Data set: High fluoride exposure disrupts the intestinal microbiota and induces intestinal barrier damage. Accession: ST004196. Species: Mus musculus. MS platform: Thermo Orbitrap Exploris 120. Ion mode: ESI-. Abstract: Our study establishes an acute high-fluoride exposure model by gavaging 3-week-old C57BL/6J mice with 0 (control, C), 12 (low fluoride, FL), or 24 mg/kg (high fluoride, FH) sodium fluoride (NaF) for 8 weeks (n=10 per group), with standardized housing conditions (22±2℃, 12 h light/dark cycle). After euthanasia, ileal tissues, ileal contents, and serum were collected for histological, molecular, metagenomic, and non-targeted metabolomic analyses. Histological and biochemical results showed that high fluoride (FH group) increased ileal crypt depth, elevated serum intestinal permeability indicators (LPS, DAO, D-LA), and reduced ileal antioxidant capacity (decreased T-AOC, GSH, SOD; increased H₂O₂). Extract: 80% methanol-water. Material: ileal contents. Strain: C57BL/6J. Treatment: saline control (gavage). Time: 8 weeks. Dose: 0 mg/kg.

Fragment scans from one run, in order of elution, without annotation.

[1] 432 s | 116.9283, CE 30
> 20 %: m/z 116.928
≤ 5 %: m/z 99.926

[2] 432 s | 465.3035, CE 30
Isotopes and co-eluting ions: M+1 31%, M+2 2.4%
> 20 %: m/z 465.303
5–20 %: m/z 96.960

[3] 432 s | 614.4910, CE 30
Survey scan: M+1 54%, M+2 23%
> 20 %: m/z 116.929	129.035	152.997	164.864	342.299	465.301	466.310	546.282

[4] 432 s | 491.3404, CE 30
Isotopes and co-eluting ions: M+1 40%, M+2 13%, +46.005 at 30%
> 20 %: m/z 435.262
5–20 %: m/z 434.264
≤ 5 %: m/z 436.263

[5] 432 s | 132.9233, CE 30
> 20 %: m/z 100.933	115.921	132.923
≤ 5 %: m/z 116.920

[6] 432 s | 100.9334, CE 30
> 20 %: m/z 100.933
≤ 5 %: m/z 99.926

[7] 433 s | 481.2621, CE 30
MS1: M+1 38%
> 20 %: m/z 100.933
5–20 %: m/z 98.939	409.310
≤ 5 %: m/z 152.995	253.216	283.263	284.267

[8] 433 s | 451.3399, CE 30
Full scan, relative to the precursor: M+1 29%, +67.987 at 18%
> 20 %: m/z 383.352
≤ 5 %: m/z 337.346	384.355

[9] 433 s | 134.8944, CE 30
> 20 %: m/z 134.894
≤ 5 %: m/z 134.867	134.922

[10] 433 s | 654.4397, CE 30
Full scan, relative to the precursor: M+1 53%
> 20 %: m/z 116.928
5–20 %: m/z 355.321	398.363
≤ 5 %: m/z 100.934	267.233	410.364

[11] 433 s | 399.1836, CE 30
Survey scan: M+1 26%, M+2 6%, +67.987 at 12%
> 20 %: m/z 100.933

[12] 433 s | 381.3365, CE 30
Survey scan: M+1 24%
> 20 %: m/z 381.336
5–20 %: m/z 335.331

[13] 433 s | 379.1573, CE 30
> 20 %: m/z 116.928	333.228	379.158
5–20 %: m/z 84.939	99.926	100.934	275.150	317.157	335.169	361.147
≤ 5 %: m/z 96.960	98.967	238.837	333.310	343.136

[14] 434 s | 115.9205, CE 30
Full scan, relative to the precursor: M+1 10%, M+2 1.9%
> 20 %: m/z 115.920
≤ 5 %: m/z 99.926

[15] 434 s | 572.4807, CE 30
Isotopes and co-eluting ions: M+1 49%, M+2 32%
> 20 %: m/z 71.639	173.523	327.524	339.894	555.445

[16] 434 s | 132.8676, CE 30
> 20 %: m/z 100.934	115.921	132.868

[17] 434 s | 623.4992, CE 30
> 20 %: m/z 80.965	100.933	116.929	152.996	178.885	267.232	279.232	283.242	322.275	327.231	334.274	555.272	578.512	605.406
5–20 %: m/z 129.887	160.063	196.897	227.028	245.042	255.232	381.310	612.862

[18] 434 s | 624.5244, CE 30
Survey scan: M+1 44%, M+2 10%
> 20 %: m/z 267.233	279.232	322.275	334.275	542.492	578.514
5–20 %: m/z 152.995	178.884	255.233	278.248	304.263	320.259	323.278	546.488	560.501	579.517
≤ 5 %: m/z 86.025	141.960	322.227	328.235	512.484	578.630

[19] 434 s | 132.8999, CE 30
> 20 %: m/z 100.933	115.920	132.900
≤ 5 %: m/z 116.920

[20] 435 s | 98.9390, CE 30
> 20 %: m/z 98.939
≤ 5 %: m/z 97.931	98.907

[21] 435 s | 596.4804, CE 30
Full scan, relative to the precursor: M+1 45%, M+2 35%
> 20 %: m/z 100.933	552.498
5–20 %: m/z 144.923	521.244

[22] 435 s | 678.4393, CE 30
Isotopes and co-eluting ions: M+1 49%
> 20 %: m/z 116.928
≤ 5 %: m/z 117.928

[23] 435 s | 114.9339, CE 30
> 20 %: m/z 114.934
5–20 %: m/z 99.926
≤ 5 %: m/z 47.002	97.931

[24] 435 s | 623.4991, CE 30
> 20 %: m/z 267.233	279.232	322.274	334.275	578.515
5–20 %: m/z 152.996	178.884	255.232	278.248	304.262	320.260	542.493	546.484	560.501	579.515
≤ 5 %: m/z 86.025	141.961	196.894	328.235	335.275	503.182	544.212

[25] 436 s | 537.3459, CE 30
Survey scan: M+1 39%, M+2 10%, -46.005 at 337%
> 20 %: m/z 280.264	433.262
5–20 %: m/z 100.933	144.924	237.222	254.249	255.229	263.237	281.268	309.280	434.264	506.494	507.499
≤ 5 %: m/z 116.929	152.996	238.226	241.217	296.259	469.254	488.481	504.477	505.479

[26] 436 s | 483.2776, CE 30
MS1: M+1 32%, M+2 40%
> 20 %: m/z 100.933
5–20 %: m/z 255.233
≤ 5 %: m/z 101.934	483.275

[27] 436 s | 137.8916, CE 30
> 20 %: m/z 137.891
≤ 5 %: m/z 76.081

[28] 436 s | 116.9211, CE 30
> 20 %: m/z 99.926

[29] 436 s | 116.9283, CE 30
> 20 %: m/z 116.928
≤ 5 %: m/z 99.926

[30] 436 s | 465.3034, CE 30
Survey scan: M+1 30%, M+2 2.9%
> 20 %: m/z 465.303
5–20 %: m/z 96.960

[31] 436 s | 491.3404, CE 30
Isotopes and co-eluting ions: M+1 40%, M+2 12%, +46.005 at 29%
> 20 %: m/z 433.261
5–20 %: m/z 434.264

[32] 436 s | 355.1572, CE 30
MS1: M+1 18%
> 20 %: m/z 116.928	311.168	355.157
5–20 %: m/z 84.939	100.933	293.157
≤ 5 %: m/z 99.926	283.173	309.315	337.147

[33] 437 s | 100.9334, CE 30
> 20 %: m/z 100.933
≤ 5 %: m/z 99.926

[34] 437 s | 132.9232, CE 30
> 20 %: m/z 100.933	115.920	132.923
≤ 5 %: m/z 116.920

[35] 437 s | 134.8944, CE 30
> 20 %: m/z 134.894
≤ 5 %: m/z 134.866	134.922

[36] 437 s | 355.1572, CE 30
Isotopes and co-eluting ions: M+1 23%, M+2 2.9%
> 20 %: m/z 84.939	100.933	116.928	117.928	312.170
5–20 %: m/z 85.939	99.926	101.934	294.159	309.317	311.168	338.149	355.158
≤ 5 %: m/z 100.926	293.158	310.319

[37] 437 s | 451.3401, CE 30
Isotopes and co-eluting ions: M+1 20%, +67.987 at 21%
> 20 %: m/z 383.352
≤ 5 %: m/z 152.996	255.232	337.347	384.355	451.336

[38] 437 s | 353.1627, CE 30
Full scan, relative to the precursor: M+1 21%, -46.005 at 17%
> 20 %: m/z 114.934	353.163
5–20 %: m/z 82.944	98.939	291.162	309.173
≤ 5 %: m/z 97.931	217.979	223.133	269.212	281.180	335.153

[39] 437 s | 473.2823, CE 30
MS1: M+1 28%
> 20 %: m/z 473.282
≤ 5 %: m/z 53.946	206.211	279.879	358.054

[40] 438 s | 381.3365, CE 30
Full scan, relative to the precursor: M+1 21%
> 20 %: m/z 381.336
5–20 %: m/z 335.331

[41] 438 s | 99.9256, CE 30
> 20 %: m/z 99.926
≤ 5 %: m/z 83.931

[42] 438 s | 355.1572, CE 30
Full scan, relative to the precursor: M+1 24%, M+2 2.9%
> 20 %: m/z 84.939	85.939	86.937	100.934	101.933	102.931	116.928	117.928	118.926	295.160	313.170	339.148
5–20 %: m/z 99.926	100.926	101.924	285.178	311.165	312.170
≤ 5 %: m/z 269.211	293.155	294.160	310.318

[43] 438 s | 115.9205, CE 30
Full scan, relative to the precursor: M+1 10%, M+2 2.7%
> 20 %: m/z 115.920
≤ 5 %: m/z 99.926

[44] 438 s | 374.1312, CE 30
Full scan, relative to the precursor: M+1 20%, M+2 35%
> 20 %: m/z 103.912	338.155	374.131
5–20 %: m/z 99.925	118.899	119.908	135.902
≤ 5 %: m/z 141.936	161.918	294.165	320.143	356.163

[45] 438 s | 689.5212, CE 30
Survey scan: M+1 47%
> 20 %: m/z 128.010
5–20 %: m/z 116.928	255.232
≤ 5 %: m/z 117.929	128.035	654.601

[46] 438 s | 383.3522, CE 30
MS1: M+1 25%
> 20 %: m/z 383.351
5–20 %: m/z 337.347

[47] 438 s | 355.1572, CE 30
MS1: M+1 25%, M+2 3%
> 20 %: m/z 84.939	86.937	100.933	101.934	102.931	116.928	117.928	118.926	295.159	313.170
5–20 %: m/z 85.939	99.926	100.926	101.924	294.159	311.167	312.170	339.148
≤ 5 %: m/z 285.175	293.155	310.319	338.150

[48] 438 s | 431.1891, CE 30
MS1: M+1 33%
> 20 %: m/z 99.926	100.933	116.928	395.166	413.178	431.189
5–20 %: m/z 78.959	84.939	239.038	245.068	281.048	302.063	394.331	395.335	403.196
≤ 5 %: m/z 131.935	199.979	262.027	280.041	294.054	320.071	393.158

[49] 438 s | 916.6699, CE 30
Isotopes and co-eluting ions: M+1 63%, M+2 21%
> 20 %: m/z 355.157
5–20 %: m/z 116.928	355.319	356.159
≤ 5 %: m/z 311.168

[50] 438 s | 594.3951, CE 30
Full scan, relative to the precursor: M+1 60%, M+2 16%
> 20 %: m/z 338.155	594.395
5–20 %: m/z 99.926	255.232	339.157
≤ 5 %: m/z 66.045	294.165

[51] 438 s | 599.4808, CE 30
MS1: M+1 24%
> 20 %: m/z 152.995	283.265	535.276	552.503	553.502
5–20 %: m/z 74.941	78.057	86.939	176.930	241.012	298.274	303.233	377.163	439.268	493.387

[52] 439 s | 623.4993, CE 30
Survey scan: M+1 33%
> 20 %: m/z 267.232	279.232	322.274	334.274	578.514
5–20 %: m/z 80.965	255.231	278.249	304.263	320.260	542.493	546.488	560.501
≤ 5 %: m/z 86.025	152.996	280.265	323.278	334.223	339.325	381.310	512.483	579.515

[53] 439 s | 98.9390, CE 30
> 20 %: m/z 98.939
≤ 5 %: m/z 97.931

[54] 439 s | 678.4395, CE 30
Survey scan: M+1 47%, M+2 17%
> 20 %: m/z 116.928
≤ 5 %: m/z 117.928

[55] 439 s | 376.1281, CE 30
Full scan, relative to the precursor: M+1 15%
> 20 %: m/z 105.910	338.155	376.129
5–20 %: m/z 80.965	96.960	99.926	120.897	121.904	137.899	340.157
≤ 5 %: m/z 87.990	266.787	294.164	297.855	338.103	339.157	368.026

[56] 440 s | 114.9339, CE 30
> 20 %: m/z 114.934
≤ 5 %: m/z 97.931	99.926

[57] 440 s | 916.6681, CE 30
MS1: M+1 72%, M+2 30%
> 20 %: m/z 355.157
5–20 %: m/z 116.928	355.318	356.159
≤ 5 %: m/z 311.167

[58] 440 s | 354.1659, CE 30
> 20 %: m/z 84.939	100.933	116.928	311.168
5–20 %: m/z 99.926	114.934	293.157	337.147	354.166
≤ 5 %: m/z 98.939	283.173	310.177

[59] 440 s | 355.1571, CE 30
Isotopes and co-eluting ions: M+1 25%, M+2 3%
> 20 %: m/z 84.939	86.937	100.933	101.933	102.931	116.928	117.928	118.926	295.159	313.170
5–20 %: m/z 85.939	99.925	100.926	101.924	294.160	311.168	312.170	339.149
≤ 5 %: m/z 269.210	285.174	293.156

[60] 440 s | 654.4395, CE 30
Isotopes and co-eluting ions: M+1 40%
> 20 %: m/z 116.928
5–20 %: m/z 355.321	398.362	410.364
≤ 5 %: m/z 255.234	267.232	309.316	354.337	381.276

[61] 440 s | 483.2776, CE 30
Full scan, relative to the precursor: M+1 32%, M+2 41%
> 20 %: m/z 100.933	255.233
5–20 %: m/z 483.273
≤ 5 %: m/z 101.934	152.996

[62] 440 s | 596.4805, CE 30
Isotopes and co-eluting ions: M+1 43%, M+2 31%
> 20 %: m/z 152.996	283.261	429.473	437.265	439.268	535.272	552.497	553.499
5–20 %: m/z 303.234	307.224	419.260	554.506

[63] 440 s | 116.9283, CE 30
> 20 %: m/z 116.928
≤ 5 %: m/z 99.926
